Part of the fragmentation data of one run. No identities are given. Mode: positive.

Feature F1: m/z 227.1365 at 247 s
69.0704   3.4
71.0606   3.7
99.0559   4.5
114.0777   15.1
115.0505   4.6
126.0778   100.0
138.0777   3.6
159.0200   3.5
169.0842   6.9
182.1183   8.9
198.1116   8.9
208.9274   3.3
209.0922   3.7
227.1391   12.6

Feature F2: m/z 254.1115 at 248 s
97.0512   3.3
114.0779   3.2
126.0779   23.8
127.0732   4.8
139.0732   12.8
169.0838   100.0
254.1118   7.9

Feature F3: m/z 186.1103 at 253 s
72.0559   18.8
109.9585   16.5
114.0779   100.0
115.0618   3.8
126.0779   95.1
158.0667   5.0
186.1112   13.9

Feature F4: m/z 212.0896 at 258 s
72.0560   7.0
92.0265   3.5
114.0779   29.4
115.0746   6.8
115.0812   16.2
116.0782   5.9
126.0779   100.0
180.0997   4.0
212.0883   5.8

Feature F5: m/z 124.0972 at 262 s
56.9652   6.5
72.0559   11.3
81.9633   83.5
84.0447   3.1
84.0558   4.1
84.9600   100.0
102.9706   16.1
120.9812   3.5

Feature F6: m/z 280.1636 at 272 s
114.0779   100.0
126.0779   35.7
180.0996   3.1
186.1102   11.1

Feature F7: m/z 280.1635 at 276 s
114.0778   100.0
126.0778   44.7
180.0996   5.6
186.1102   8.1

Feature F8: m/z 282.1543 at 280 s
114.0778   100.0
126.0779   45.0
180.1004   5.7
186.1110   8.8
192.0690   3.1
231.7610   3.3

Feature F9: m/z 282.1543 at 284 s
113.0347   6.9
114.0778   100.0
126.0778   33.3
175.0726   5.2
180.1003   5.4
186.1105   8.4
187.0724   8.9
253.7347   4.4

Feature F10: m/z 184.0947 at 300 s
99.0557   100.0
112.0621   8.3
113.0589   4.4
113.0656   9.4
124.0622   10.4
125.0587   5.9
125.0657   20.7

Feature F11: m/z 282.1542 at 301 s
114.0778   28.3
126.0779   100.0
139.0734   6.0
186.1104   20.2

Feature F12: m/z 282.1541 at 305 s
114.0778   29.3
126.0779   100.0
186.1104   30.3

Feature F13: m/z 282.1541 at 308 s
114.0778   29.1
126.0779   100.0
186.1104   29.4

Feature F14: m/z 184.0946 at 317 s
84.9600   8.4
107.9603   11.8
112.0622   59.0
124.0622   100.0
138.0557   3.5
166.0861   3.9
167.0820   3.3
184.0970   8.9

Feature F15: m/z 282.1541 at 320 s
72.0558   5.7
114.0778   26.5
126.0779   100.0
139.0731   7.8
186.1104   13.4
193.0958   3.1
198.1103   17.2
210.1212   4.5

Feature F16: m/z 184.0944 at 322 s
81.9633   19.9
84.9600   28.8
102.9707   5.1
107.9601   17.9
112.0622   59.6
122.9786   3.6
124.0623   100.0
125.9534   8.0
138.0926   3.4
138.1033   6.0
166.0503   4.1
184.0953   7.9

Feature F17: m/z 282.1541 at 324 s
72.0558   3.7
114.0778   21.1
126.0779   100.0
169.0837   18.1
198.1105   29.5

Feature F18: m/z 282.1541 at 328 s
72.0559   4.0
114.0778   47.8
126.0779   100.0
169.0838   39.5
198.1105   57.2

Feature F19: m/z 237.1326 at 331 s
72.0558   3.3
114.0778   100.0
124.0622   15.9
126.0779   16.3

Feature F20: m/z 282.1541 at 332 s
72.0559   3.9
114.0779   53.1
126.0779   100.0
169.0838   41.7
198.1106   61.5

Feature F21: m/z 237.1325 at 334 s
72.0558   4.4
114.0778   100.0
124.0622   16.0
126.0779   38.5

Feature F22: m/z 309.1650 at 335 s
114.0778   100.0
124.0623   17.7
126.0779   14.3

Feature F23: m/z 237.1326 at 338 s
72.0559   4.8
114.0778   100.0
124.0623   15.4
126.0779   45.9

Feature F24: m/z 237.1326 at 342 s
72.0559   5.2
114.0778   100.0
124.0622   15.9
126.0779   49.2

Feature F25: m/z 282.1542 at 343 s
72.0558   4.6
114.0778   41.8
126.0779   100.0
169.0838   23.2
198.1105   31.7

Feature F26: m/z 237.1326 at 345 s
72.0559   5.4
114.0778   100.0
124.0622   15.3
126.0779   52.3

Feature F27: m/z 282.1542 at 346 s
72.0558   4.4
85.0512   3.6
114.0779   25.7
126.0779   100.0
139.0734   3.8
169.0839   13.6
193.0952   5.7
198.1104   20.7
210.1218   3.2

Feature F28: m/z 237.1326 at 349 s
72.0559   5.6
114.0778   100.0
124.0622   15.5
126.0779   54.5

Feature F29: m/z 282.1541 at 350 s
72.0559   4.8
85.0512   6.3
114.0779   26.7
126.0779   100.0
136.0623   5.2
139.0729   8.8
151.0734   3.4
157.0840   5.3
169.0836   16.6
193.0951   13.0
198.1105   23.6
210.1223   9.1
222.1213   7.4

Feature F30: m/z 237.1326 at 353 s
72.0559   5.5
114.0779   100.0
124.0623   14.5
126.0779   56.2

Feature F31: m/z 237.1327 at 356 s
72.0559   5.1
114.0779   100.0
124.0623   14.2
126.0779   52.6

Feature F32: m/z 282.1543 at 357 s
72.0561   6.0
85.0511   7.2
114.0779   29.9
126.0779   100.0
139.0736   13.6
151.0733   4.0
157.0839   4.4
169.0836   32.4
193.0948   18.1
198.1102   18.6
210.1219   10.5
212.0901   11.7
222.1221   16.5
265.1354   7.2

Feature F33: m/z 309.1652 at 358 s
72.0558   4.8
114.0779   100.0
124.0623   15.2
126.0779   71.4
136.0622   3.8
169.0839   15.9
186.1107   3.3
198.1105   6.5

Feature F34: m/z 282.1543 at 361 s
72.0560   5.2
85.0513   11.8
114.0778   38.3
126.0780   100.0
139.0733   14.8
151.0736   5.1
152.0689   6.3
157.0838   5.9
169.0844   15.5
193.0959   14.8
198.1114   24.7
205.0966   5.9
210.1215   9.4
222.1227   21.4

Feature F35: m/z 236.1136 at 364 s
72.0559   4.7
114.0778   100.0
124.0622   15.4
126.0779   45.5

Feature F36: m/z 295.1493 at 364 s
114.0778   100.0
126.0778   22.6
153.0524   64.5
169.0839   21.1
170.0670   8.3
170.0798   15.5
182.0790   44.2

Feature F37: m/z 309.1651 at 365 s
72.0558   3.5
114.0778   47.3
124.0622   18.5
126.0778   100.0
167.0680   5.1
169.0837   34.4
186.1104   9.5
198.1104   11.3

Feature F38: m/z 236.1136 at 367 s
72.0558   5.3
114.0779   100.0
124.0623   16.2
126.0779   42.3

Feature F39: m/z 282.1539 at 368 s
72.0560   11.1
85.0513   5.5
114.0777   19.8
126.0779   100.0
138.0781   4.9
139.0732   22.2
151.0733   11.5
158.0995   5.4
169.0828   5.7
181.0952   6.5
193.0948   18.7
198.1109   6.7
210.1223   6.8
222.1217   41.0

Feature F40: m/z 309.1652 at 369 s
72.0559   3.3
114.0779   47.5
124.0622   18.3
126.0779   100.0
167.0681   5.3
169.0838   36.6
186.1104   9.0
198.1105   11.9

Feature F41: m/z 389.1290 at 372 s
107.0221   3.7
110.0217   39.5
113.0349   3.4
127.0505   8.9
139.0488   5.0
149.0237   5.0
197.0535   8.1
215.0645   100.0
240.0603   4.6
270.0703   37.5
299.0967   6.4
389.1285   6.2

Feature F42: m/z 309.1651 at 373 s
72.0559   3.4
114.0779   49.9
124.0622   17.2
126.0779   100.0
167.0681   5.2
169.0838   37.2
186.1105   7.1
198.1105   12.0

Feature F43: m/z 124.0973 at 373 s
72.0559   3.5
81.9633   100.0
84.0811   50.5
84.9600   8.9
85.0889   5.1

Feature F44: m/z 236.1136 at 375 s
72.0559   5.0
114.0778   100.0
124.0623   16.3
126.0778   36.6
152.0685   5.2
160.0695   5.3
220.0703   3.4

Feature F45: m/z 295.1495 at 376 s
72.0558   6.2
101.0345   3.2
114.0778   100.0
126.0779   89.3
127.0733   4.2
139.0732   34.7
153.0526   9.6
153.0790   10.3
165.0524   5.9
169.0839   6.0
170.0788   8.5
182.0791   29.2

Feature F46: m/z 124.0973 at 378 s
81.9633   100.0
84.0811   48.3
84.9600   9.4
85.0889   6.6

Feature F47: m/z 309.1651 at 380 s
72.0558   3.2
114.0779   60.2
124.0622   29.4
126.0779   100.0
167.0680   3.0
169.0837   26.7
186.1100   4.1
198.1105   8.5

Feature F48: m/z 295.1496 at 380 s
72.0558   6.4
97.0400   5.0
111.0795   4.2
114.0779   100.0
126.0779   83.6
127.0728   5.6
139.0733   27.8
153.0520   8.0
153.0786   4.9
165.0529   4.8
169.0837   8.6
170.0789   8.9
182.0789   25.7

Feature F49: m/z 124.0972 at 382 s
81.9633   100.0
84.0556   3.4
84.0811   47.8
84.9600   8.4
85.0888   6.3

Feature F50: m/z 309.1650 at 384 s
72.0559   3.6
114.0778   44.5
124.0622   15.2
126.0779   100.0
138.0779   16.4
169.0838   6.0
198.1103   6.5

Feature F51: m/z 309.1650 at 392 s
72.0558   3.9
114.0778   42.1
124.0622   11.0
126.0778   100.0
138.0778   32.0
169.0838   5.1
186.1108   3.1
198.1104   12.4

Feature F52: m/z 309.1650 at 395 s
114.0778   21.4
124.0623   5.5
126.0779   100.0
138.0778   5.8
186.1104   15.7

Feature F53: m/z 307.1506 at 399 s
114.0778   18.0
124.0622   4.5
126.0779   100.0
186.1104   16.7

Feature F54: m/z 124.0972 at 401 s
81.9633   100.0
84.0811   41.8
84.9599   7.5
85.0889   6.2

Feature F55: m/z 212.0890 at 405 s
102.0917   3.5
112.0621   4.7
124.0622   8.1
135.0553   4.2
152.0684   7.5
161.0349   3.4
166.0865   3.3
167.0683   18.1
169.0955   4.8
178.0617   100.0
195.0891   11.7

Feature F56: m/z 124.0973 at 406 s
72.0558   3.0
81.9633   100.0
84.0811   41.1
84.9600   6.9
85.0888   4.7

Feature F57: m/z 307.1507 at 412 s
72.0560   4.1
86.0351   5.4
114.0779   31.7
124.0620   5.2
126.0779   100.0
195.0742   14.2
207.0751   7.4

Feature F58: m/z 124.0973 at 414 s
72.0559   3.2
81.9633   100.0
84.0811   39.7
84.9600   6.5
85.0890   4.7

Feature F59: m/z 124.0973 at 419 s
72.0559   4.4
81.9633   100.0
84.0811   36.5
84.9600   6.9
85.0890   4.8

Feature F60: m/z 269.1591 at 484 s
69.0337   3.2
84.0811   3.3
93.0577   10.1
112.0761   100.0
120.0812   4.6
176.0382   62.2

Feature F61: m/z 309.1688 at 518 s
65.0772   5.1
104.9303   6.1
126.0781   8.5
138.0554   14.7
139.0589   30.5
153.0794   45.1
154.0824   100.0
207.2628   6.8
239.2089   6.9
247.1382   6.4
249.1210   6.3

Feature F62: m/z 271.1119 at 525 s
85.8902   16.7
86.0967   100.0
135.1034   11.4
211.1317   84.0
215.1268   18.0
227.1265   72.7
248.8051   12.4

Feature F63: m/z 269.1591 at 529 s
95.0857   4.4
107.0857   4.8
114.0778   35.4
121.1010   5.6
126.0779   100.0
127.0622   7.2
155.1045   13.3
163.1500   4.0
181.0840   25.9
199.9662   5.3
210.1103   12.2

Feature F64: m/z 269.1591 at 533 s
114.0779   34.0
126.0779   100.0
127.0622   4.0
151.0758   3.4
155.1048   7.6
169.0834   5.3
181.0836   25.4
210.1103   10.4

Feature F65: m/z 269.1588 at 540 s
81.0701   3.2
114.0778   23.5
126.0779   100.0
155.1045   9.3
181.0841   18.1
210.1109   10.4

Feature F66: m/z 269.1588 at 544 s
114.0778   16.6
126.0779   100.0
127.0618   3.1
155.1045   8.9
169.0837   3.4
181.0839   14.8
210.1107   10.2

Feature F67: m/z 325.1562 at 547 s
91.0542   10.2
96.0685   20.2
119.0164   23.2
121.0124   100.0
125.1430   10.7
126.0776   9.9
149.0601   11.7
162.0670   21.4
205.0722   66.3
207.0775   14.3
231.0877   64.1
233.0952   12.7
272.1844   10.7

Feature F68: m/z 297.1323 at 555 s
59.0494   5.7
64.0196   4.8
70.1022   4.7
80.9482   5.5
125.0872   7.7
131.9673   35.3
132.9706   21.1
183.0634   16.4
184.0712   56.2
202.0795   11.2
215.0895   9.8
216.0935   100.0
297.1319   15.8

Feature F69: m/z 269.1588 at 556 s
114.0779   13.5
126.0779   100.0
141.0666   4.4
155.1043   8.5
169.0836   3.2
181.0838   13.8
210.1104   7.9

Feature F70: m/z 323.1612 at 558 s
83.0608   100.0
86.0970   68.9
96.0686   83.9
99.8900   49.2
140.0936   56.4
168.1003   53.1
218.1700   57.0
220.1552   99.5

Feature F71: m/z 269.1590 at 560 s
114.0778   10.2
126.0779   100.0
155.1041   6.4
181.0838   16.1
210.1098   6.1

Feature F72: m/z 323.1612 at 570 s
50.0035   38.7
50.9248   39.9
71.9399   53.3
83.0607   90.6
86.0967   68.2
95.0091   49.7
96.0688   80.0
97.0713   55.3
114.0917   100.0
132.1031   69.0
254.9875   51.4
261.1399   52.1
312.7928   60.9

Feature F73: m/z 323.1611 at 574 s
59.0496   98.2
83.0608   100.0
86.0965   95.3
96.0689   54.9
117.0552   54.3
161.8335   56.0
166.0252   53.9
298.9581   57.1

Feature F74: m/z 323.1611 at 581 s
57.9081   39.0
59.0495   100.0
83.0607   86.7
86.0966   77.5
91.0548   59.1
96.0686   81.6
117.0550   90.2
307.1526   53.5

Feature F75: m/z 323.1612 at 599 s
62.9823   32.8
76.0827   32.2
83.0606   78.3
86.0965   59.5
91.0545   78.4
96.0684   100.0
179.1132   39.2

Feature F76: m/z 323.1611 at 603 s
57.9579   37.1
68.9100   39.2
83.0606   80.9
86.0966   100.0
91.0547   70.7
96.0685   53.8
104.9139   41.8
126.0778   54.8
193.8373   37.3
199.1473   41.9
272.8661   54.4

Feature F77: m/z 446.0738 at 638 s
180.0814   22.8
190.0661   28.6
196.1096   45.8
206.0839   23.7
207.0923   100.0
211.0984   98.6
212.1080   25.4
239.1477   19.1
240.1549   72.7
268.1612   20.1
338.1073   22.7
350.0904   20.4
352.1090   29.6
353.1147   33.8

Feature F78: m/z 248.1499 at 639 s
58.0656   43.6
79.9248   30.5
138.0553   40.9
139.0869   44.9
202.0402   43.9
230.1043   100.0

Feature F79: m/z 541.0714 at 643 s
108.0446   6.6
123.0678   7.5
141.0932   7.8
151.0631   12.3
216.0331   30.0
222.7596   6.4
229.0414   25.0
231.0564   22.3
244.2814   6.6
245.8462   6.2
255.0442   9.3
342.0772   100.0
430.6589   7.0
497.0850   10.0

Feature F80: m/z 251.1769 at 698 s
59.0495   26.1
80.9477   3.1
98.9845   100.0
126.0778   23.4
183.0666   3.2

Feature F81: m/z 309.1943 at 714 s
59.0495   4.1
80.9482   4.5
102.0917   4.3
114.0779   51.3
121.0650   6.3
123.0446   3.8
124.0623   13.3
126.0779   100.0
149.0604   8.1
167.0687   5.8
169.0838   29.8
198.1104   9.4
206.1549   9.0
306.2851   3.8

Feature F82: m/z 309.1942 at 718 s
80.9483   8.3
81.0704   4.0
99.9735   4.1
114.0779   59.7
124.0627   15.3
124.0758   3.9
125.0705   5.1
126.0780   100.0
132.8559   4.2
147.0463   3.8
149.0609   8.3
169.0842   28.2
198.1106   10.0
207.0662   18.7

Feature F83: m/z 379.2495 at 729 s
58.0656   35.3
62.9821   37.3
63.0329   40.1
81.0702   59.0
83.0602   67.1
96.0689   55.5
121.0655   46.9
125.0001   52.9
139.0866   39.2
148.0186   45.3
149.0607   100.0
150.0632   39.8
162.8069   36.8
184.0969   65.4

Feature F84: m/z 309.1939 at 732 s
72.0559   3.8
80.9480   10.7
84.0811   5.4
114.0779   63.8
124.0622   13.5
126.0779   100.0
149.0603   8.6
167.0673   4.6
169.0835   36.6
176.0822   15.6
177.0864   15.7
198.1110   7.6
222.7418   4.4
246.9222   5.6

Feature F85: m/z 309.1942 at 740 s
51.9145   3.7
58.0305   4.1
59.0494   6.0
72.0558   4.5
80.9481   9.1
90.9769   5.2
114.0779   64.6
124.0623   14.6
126.0779   100.0
141.1807   4.3
149.0602   6.4
169.0841   31.6
198.1110   13.8

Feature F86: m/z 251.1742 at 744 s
59.0496   55.9
80.9480   4.2
95.0859   4.2
98.9845   100.0
126.0779   50.8
251.1744   6.5

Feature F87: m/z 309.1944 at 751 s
59.0494   4.8
62.9203   4.1
77.0198   4.1
80.9479   7.1
114.0779   43.3
124.0621   11.4
126.0779   100.0
139.9900   3.9
149.0602   6.2
164.8911   4.0
169.0836   35.9
198.1105   13.6
233.7467   4.2

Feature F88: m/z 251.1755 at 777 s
59.0496   23.6
80.9482   7.1
98.9846   100.0
126.0779   81.5
147.1175   3.1
173.1333   3.2

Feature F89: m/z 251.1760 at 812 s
59.0496   19.2
80.9481   6.0
95.0861   3.4
98.9846   100.0
126.0779   77.3

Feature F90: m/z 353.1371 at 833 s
59.0498   4.2
62.0604   4.5
83.0858   4.1
84.0811   17.8
87.0445   4.8
100.1124   4.5
114.0782   7.9
126.0778   11.9
210.0381   19.9
221.1080   22.3
253.0799   100.0
279.0963   14.8

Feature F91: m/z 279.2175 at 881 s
57.0703   5.8
149.0239   100.0
219.0577   11.8

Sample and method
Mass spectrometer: Q Exactive
Preparation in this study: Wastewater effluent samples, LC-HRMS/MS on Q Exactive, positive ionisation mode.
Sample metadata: material: wastewater effluent; method: positive mode LC-MS/MS Q Exactive
Study: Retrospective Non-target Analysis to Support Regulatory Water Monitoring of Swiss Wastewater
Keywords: wastewater, wastewater effluent
Repository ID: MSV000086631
